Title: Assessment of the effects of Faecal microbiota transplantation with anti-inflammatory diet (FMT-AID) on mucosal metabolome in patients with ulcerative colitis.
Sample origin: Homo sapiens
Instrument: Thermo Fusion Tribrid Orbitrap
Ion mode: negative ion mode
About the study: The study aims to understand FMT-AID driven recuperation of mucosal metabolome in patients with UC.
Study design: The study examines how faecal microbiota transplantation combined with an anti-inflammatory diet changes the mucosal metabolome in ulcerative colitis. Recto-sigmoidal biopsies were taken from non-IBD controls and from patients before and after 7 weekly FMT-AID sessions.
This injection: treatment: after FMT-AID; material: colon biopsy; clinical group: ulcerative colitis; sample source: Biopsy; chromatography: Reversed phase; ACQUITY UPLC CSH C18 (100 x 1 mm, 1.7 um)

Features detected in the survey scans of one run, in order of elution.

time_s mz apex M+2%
379 220.0652 3.2e5 -
381 112.9857 1.8e6 -
381 235.9264 8.8e5 -
381 190.9286 2.7e5 -
383 174.9561 9.8e5 -
385 206.0462 5.8e5 -
388 91.0036 2.7e6 1
390 112.9857 1.9e6 -
390 221.9472 6.4e5 -
390 293.1150 3.6e5 -
392 115.9208 2.0e6 -
393 116.9285 3.0e6 -
393 252.0883 3.4e5 -
397 116.9284 3.0e6 -
402 112.9857 1.6e6 -
402 758.8710 6.3e5 -
402 121.0295 3.8e5 -
404 126.9050 4.1e5 -
405 650.7931 6.5e5 -
411 91.0036 2.0e6 -
414 159.0664 5.0e5 -
416 188.0930 7.2e5 -
416 146.9659 6.2e5 -
417 116.9284 2.9e6 -
419 221.9471 5.6e5 -
426 116.9285 2.9e6 -
426 130.9442 4.0e5 -
435 115.9208 2.4e6 -
435 190.0510 3.3e5 -
442 460.2423 5.5e5 2
443 131.0713 4.0e5 -
445 91.0036 1.7e6 -
447 115.9207 2.6e6 -
447 144.0454 6.2e5 -
447 158.9786 2.5e5 17
449 194.0460 1.8e6 1
450 845.8883 5.9e5 -
459 91.0036 1.7e6 -
462 144.9234 4.0e5 -
466 781.3488 3.9e5 -
467 116.9283 3.1e6 -
467 115.9207 2.7e6 -
471 130.9441 6.3e5 -
472 219.0308 1.2e6 3
472 165.0193 4.8e5 -
472 183.0663 4.8e5 -
474 112.9856 1.6e6 -
474 724.3271 6.8e5 -
476 173.0820 2.3e6 -
476 195.0640 3.1e5 -
478 116.9283 3.1e6 -
478 270.0964 2.7e5 -
479 202.1086 3.1e6 1
479 115.9207 2.7e6 -
479 91.0036 1.7e6 -
483 112.9856 1.6e6 -
483 815.9230 5.4e5 -
485 116.9283 3.1e6 -
485 100.9336 8.7e5 -
488 91.0036 1.6e6 -
488 515.2843 2.4e5 -
492 236.0930 1.4e6 -
492 151.0400 1.0e6 -
495 171.0663 7.2e5 -
495 343.1404 3.6e5 -
495 261.1347 3.5e5 -
497 173.0819 3.4e5 -
502 115.9207 3.2e6 -
504 130.9441 9.3e5 -
506 116.9283 3.0e6 -
507 112.9856 1.6e6 -
509 187.0977 5.3e6 -
509 209.0797 6.4e5 -
511 91.0036 1.5e6 -
513 145.0870 7.8e5 -
513 171.1027 2.6e5 -
514 115.9208 3.3e6 -
514 112.9856 1.6e6 -
514 91.0036 1.5e6 -
514 359.1256 3.6e5 -
519 100.9336 1.1e6 -
521 115.9207 3.4e6 -
521 116.9283 3.0e6 -
521 214.1450 4.3e5 -
525 137.0243 6.6e5 -
528 159.1026 2.6e5 -
532 405.1927 1.1e6 -
532 491.1389 8.4e5 -
532 422.1829 7.1e5 -
532 395.1638 2.7e5 -
533 116.9283 3.2e6 -
533 201.1133 8.6e5 -
537 112.9856 1.7e6 -
540 228.1607 4.1e5 -
540 407.2083 3.6e5 -
544 115.9207 3.9e6 -
544 159.1026 3.6e5 -
549 179.0714 1.5e6 -
549 251.0929 4.3e5 -
549 385.2240 3.6e5 -
